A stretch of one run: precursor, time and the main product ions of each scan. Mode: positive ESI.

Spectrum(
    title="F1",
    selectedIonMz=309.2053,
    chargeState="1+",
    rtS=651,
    ms2=[(309.204,33),(291.231,4),(277.179,7),(253.143,95),(221.117,100),(203.106,6),(193.122,11),(175.111,5),(165.054,9),(135.080,5),(123.117,6),(121.101,4),(119.049,5),(115.039,31),(109.101,7)]
)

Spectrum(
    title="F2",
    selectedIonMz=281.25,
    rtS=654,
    ms2=[(263.212,100),(245.214,26),(235.197,7),(225.194,7),(223.176,10),(221.163,5),(207.193,7),(197.145,4),(151.123,4),(145.167,5),(123.113,11)]
)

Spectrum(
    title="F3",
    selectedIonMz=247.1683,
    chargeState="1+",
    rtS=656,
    ms2=[(247.168,100),(229.158,16),(219.138,5),(205.122,3),(203.142,6),(201.127,10),(200.119,2),(191.106,23),(189.127,2),(187.111,3),(177.091,39),(175.111,4),(173.096,7),(163.111,10),(163.075,7),(159.080,3),(151.075,3),(149.096,7),(149.059,20),(135.080,8),(125.096,4),(107.085,2)]
)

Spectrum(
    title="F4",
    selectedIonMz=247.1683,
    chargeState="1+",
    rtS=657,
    ms2=[(229.185,100),(219.157,9),(205.188,8),(203.106,8),(201.140,9),(191.090,80),(189.191,8),(177.107,57),(175.102,6),(163.146,18),(151.109,7),(149.105,15),(135.102,10),(125.092,8),(107.086,15)]
)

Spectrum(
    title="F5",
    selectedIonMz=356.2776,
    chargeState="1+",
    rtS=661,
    ms2=[(339.216,82),(338.261,24),(320.303,7),(300.130,6),(234.123,5),(227.109,100)]
)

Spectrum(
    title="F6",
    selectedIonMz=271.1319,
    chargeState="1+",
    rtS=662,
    ms2=[(253.211,50),(243.201,14),(235.267,12),(229.152,11),(227.155,17),(225.133,10),(215.134,17),(211.159,5),(209.060,57),(201.154,8),(199.170,5),(197.171,7),(187.127,5),(183.118,16),(177.086,32),(171.169,5),(165.079,100),(163.143,5),(149.060,19),(133.051,31),(121.058,12),(89.067,32)]
)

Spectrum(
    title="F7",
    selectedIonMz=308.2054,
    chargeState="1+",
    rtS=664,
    ms2=[(291.221,100),(290.268,93),(280.233,9),(277.237,18),(276.341,14),(273.257,13),(272.326,17),(266.310,5),(253.163,45),(252.196,6),(249.210,6),(248.264,8),(234.244,10),(225.236,7),(224.248,30),(221.072,28),(210.263,6),(208.111,6),(207.064,63),(187.170,6),(149.164,6),(137.128,5)]
)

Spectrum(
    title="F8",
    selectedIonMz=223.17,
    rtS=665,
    ms2=[(207.074,18),(205.158,100),(195.204,5),(187.172,8),(181.163,8),(177.194,10),(167.185,26),(165.106,21),(163.174,7),(153.131,12),(149.143,9),(147.103,14),(139.138,10),(137.159,7),(135.172,5),(123.034,8)]
)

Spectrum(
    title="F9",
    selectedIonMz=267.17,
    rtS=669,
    ms2=[(249.202,21),(231.202,7),(211.083,100),(209.130,5),(155.004,22),(98.980,8)]
)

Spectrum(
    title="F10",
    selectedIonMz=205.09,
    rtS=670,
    ms2=[(187.101,52),(177.191,32),(163.107,64),(161.160,8),(159.191,5),(149.113,95),(147.140,6),(145.129,6),(135.145,100),(121.128,31),(81.086,5)]
)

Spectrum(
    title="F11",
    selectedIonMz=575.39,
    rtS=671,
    ms2=[(559.396,24),(558.334,100),(515.350,22)]
)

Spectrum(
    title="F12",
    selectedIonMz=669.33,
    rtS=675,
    ms2=[(657.013,46),(613.240,74),(584.662,45),(504.498,43),(458.468,50),(444.545,45),(340.003,100),(273.342,56),(195.136,49),(195.091,50),(178.202,44),(123.117,60),(109.100,66),(102.095,45),(92.980,44)]
)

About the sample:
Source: Homo sapiens
MS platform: LTQ Orbitrap Velos
Sample: treatment: mock infection; time: 48 h; method: lipidomics, positive mode, HSS T3 column, LTQ Orbitrap Velos; material: primary human microvascular endothelial cells; extract: MPLEx chloroform phase (lipids)
Project: Primary human microvascular endothelial cells lipidome response to an icMERS (GNPS)
Tags: omics, lipidomics, MERS-CoV
